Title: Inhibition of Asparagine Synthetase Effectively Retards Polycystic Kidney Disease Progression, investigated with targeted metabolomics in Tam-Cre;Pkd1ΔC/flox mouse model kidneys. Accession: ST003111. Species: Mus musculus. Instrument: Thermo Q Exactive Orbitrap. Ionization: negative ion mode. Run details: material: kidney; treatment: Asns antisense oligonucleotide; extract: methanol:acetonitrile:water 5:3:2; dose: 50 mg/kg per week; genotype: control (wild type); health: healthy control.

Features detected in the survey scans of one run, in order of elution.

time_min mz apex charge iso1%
2.93 408.312 8.4e4 - -
2.93 596.526 8.1e4 - -
2.93 341.196 7.3e4 - -
2.93 399.097 2.0e5 - -
2.93 127.040 1.0e5 - -
2.93 369.268 6.2e4 - -
2.94 459.119 1.4e5 - -
2.94 466.310 8.8e4 - -
2.94 899.493 7.6e4 - -
2.95 133.992 6.9e4 - -
2.95 157.051 1.4e5 - -
2.95 253.217 1.4e5 - -
2.95 572.482 8.1e4 - -
2.95 445.372 6.7e4 - -
2.96 126.965 6.2e5 - -
2.96 900.569 8.1e4 - -
2.96 661.560 2.0e5 1 67
2.96 513.366 8.3e4 - -
2.96 95.728 8.1e4 - -
2.97 97.328 1.7e5 - -
2.97 255.088 1.5e5 - -
2.97 222.121 7.5e4 - -
2.97 85.030 6.9e4 - -
2.97 829.579 6.2e4 - -
2.97 83.025 6.6e5 - -
2.97 337.311 1.3e5 - -
2.97 611.329 7.6e4 - -
2.97 487.419 7.1e4 - -
2.97 112.988 1.4e5 - -
2.98 391.289 7.2e4 - -
2.98 341.196 6.9e4 - -
2.98 136.863 1.5e5 - -
2.99 341.270 3.2e5 1 29
2.99 159.942 1.5e5 - -
2.99 499.364 1.4e5 - -
2.99 671.565 9.4e4 - -
2.99 443.260 7.2e4 - -
3.00 261.984 6.2e4 - -
3.00 844.564 6.7e4 - -
3.01 899.565 1.3e5 - -
3.01 536.406 1.2e5 - -
3.01 422.328 8.7e4 - -
3.01 500.368 7.5e4 - -
3.01 271.119 6.8e4 - -
3.01 512.290 7.7e4 - -
3.01 199.170 6.3e4 - -
3.01 367.270 1.4e5 - -
3.01 838.560 6.2e4 - -
3.02 116.926 7.2e5 - -
3.02 171.139 1.0e5 - -
3.02 375.278 1.0e5 - -
3.02 242.176 8.8e4 - -
3.02 307.194 8.4e4 - -
3.02 99.926 3.6e5 - -
3.02 371.138 7.0e4 - -
3.03 843.594 1.4e5 - -
3.03 357.280 7.7e4 - -
3.03 439.379 7.1e4 - -
3.03 213.150 6.5e4 - -
3.03 136.991 6.4e4 - -
3.04 83.025 5.3e5 - -
3.06 789.527 4.1e5 - -
3.06 588.342 1.2e5 - -
3.06 888.448 8.6e4 - -
3.06 65.059 6.9e5 - -
3.06 512.362 6.2e5 - -
3.06 561.438 5.5e5 1 32
3.06 429.213 3.3e5 1 31
3.06 613.560 2.1e5 1 40
3.06 862.433 1.1e5 - -
3.06 790.594 9.3e4 - -
3.06 661.527 7.8e4 - -
3.06 161.914 3.5e5 - -
3.06 775.549 1.0e5 - -
3.06 486.273 8.6e4 - -
3.06 807.602 8.2e4 1 81
3.07 301.239 7.7e5 1 24
3.07 495.318 3.8e5 1 30
3.07 65.170 2.2e5 - -
3.07 355.158 2.2e5 - -
3.07 441.263 2.0e5 1 25
3.07 317.250 1.6e5 - -
3.07 293.207 1.4e5 - -
3.07 528.310 1.4e5 - -
3.07 591.321 1.2e5 - -
3.07 621.405 9.9e4 - -
3.07 323.221 9.4e4 - -
3.07 315.254 8.7e4 - -
3.07 533.455 7.4e4 - -
3.07 212.979 6.5e4 - -
3.07 99.926 4.2e5 - -
3.07 291.210 2.7e5 - -
3.07 134.897 9.8e4 - -
3.07 114.020 9.0e4 - -
3.07 789.592 8.2e4 - -
3.08 83.025 6.9e5 - -
3.08 136.863 1.1e5 - -
3.08 115.921 6.8e4 - -
3.08 126.965 5.7e5 - -
3.08 588.528 1.4e5 - -
3.08 299.259 1.0e5 - -
3.08 215.056 9.2e4 - -
3.08 419.337 6.7e4 - -
3.09 337.236 1.6e5 - -
3.09 126.936 7.9e4 - -
3.09 395.293 7.9e4 - -
3.09 446.170 7.6e4 - -
3.09 654.462 7.3e4 - -
3.09 768.497 6.2e4 - -
3.09 797.534 2.2e5 1 48
3.09 864.576 9.6e4 - -
3.09 137.987 8.2e4 - -
3.09 411.348 7.9e4 - -
3.09 100.926 7.4e4 - -
3.09 741.508 6.2e4 - -
3.10 180.034 2.9e5 - -
3.10 537.489 7.4e4 - -
3.10 299.150 6.4e4 - -
3.10 393.296 2.1e5 - -
3.10 369.268 7.1e4 - -
3.10 175.061 6.2e4 - -
3.11 443.356 3.4e5 1 35
3.11 327.254 2.3e5 - -
3.11 207.106 1.3e5 - -
3.11 287.994 7.3e4 - -
3.11 805.579 7.3e4 - -
3.11 325.275 7.0e4 - -
3.11 875.493 6.4e4 - -
3.11 755.641 3.8e5 1 50
3.11 317.225 2.3e5 - -
3.11 587.453 2.3e5 1 51
3.11 67.950 1.9e5 - -
3.11 563.504 1.8e5 - -
3.11 319.222 1.1e5 - -
3.11 243.124 7.8e4 - -
3.12 377.237 6.0e5 1 20
3.12 83.025 5.8e5 - -
3.12 106.041 5.3e5 - -
3.12 521.334 1.6e5 - -
3.12 363.252 9.2e4 - -
3.12 161.046 8.8e4 - -
3.13 97.328 1.1e5 - -
3.13 913.581 1.1e5 - -
3.13 451.291 8.0e4 - -
3.13 213.150 7.4e4 - -
3.13 558.402 6.5e4 - -
3.13 160.038 9.8e4 - -
3.14 363.327 7.1e4 - -
3.14 185.118 6.4e4 - -
3.14 68.996 2.6e5 - -
3.14 120.032 2.0e5 - -
3.14 375.278 8.6e4 - -
3.14 573.311 8.5e4 - -
3.14 100.926 8.2e4 - -
3.14 704.569 7.8e4 - -
3.14 547.422 7.3e4 - -
3.14 803.564 7.1e4 - -
3.14 394.299 7.0e4 - -
3.14 759.516 6.8e4 - -
3.14 85.030 6.3e4 - -
3.15 389.293 3.3e5 - -
3.15 117.933 1.2e5 - -
3.15 914.584 7.7e4 - -
3.15 103.040 6.6e4 - -
3.15 341.196 6.4e4 - -
3.15 389.331 1.2e5 - -
3.15 459.351 8.5e4 - -
3.15 241.217 6.9e4 - -
3.15 397.255 6.8e4 - -
3.15 136.965 6.5e4 - -
3.16 83.025 5.7e5 - -
3.16 393.278 1.1e5 - -
3.16 599.544 6.8e4 - -
3.17 126.936 9.4e4 - -
3.17 307.264 7.8e5 1 27
3.17 99.926 4.2e5 - -
3.17 168.989 1.2e5 - -
3.17 536.406 9.4e4 - -
3.17 171.066 7.0e4 - -
3.18 637.560 1.3e5 - -
3.18 417.205 1.0e5 - -
3.19 441.250 7.4e4 - -
3.19 535.413 2.1e5 - -
3.19 341.270 7.1e4 - -
3.20 539.326 7.2e4 - -
3.20 155.002 5.6e5 - -
3.20 97.328 1.2e5 - -
3.20 84.009 7.5e4 - -
3.20 136.893 6.5e4 - -
3.21 389.296 2.1e5 - -
3.21 888.449 8.3e4 - -
3.21 828.576 6.5e4 - -
3.22 355.285 9.1e4 - -
3.22 353.200 8.7e4 - -
3.22 473.385 4.5e5 - -
3.22 389.293 3.1e5 - -
3.22 594.376 1.8e5 - -
3.22 313.078 1.8e5 - -
3.22 871.571 7.8e4 - -
3.22 375.278 7.5e4 - -
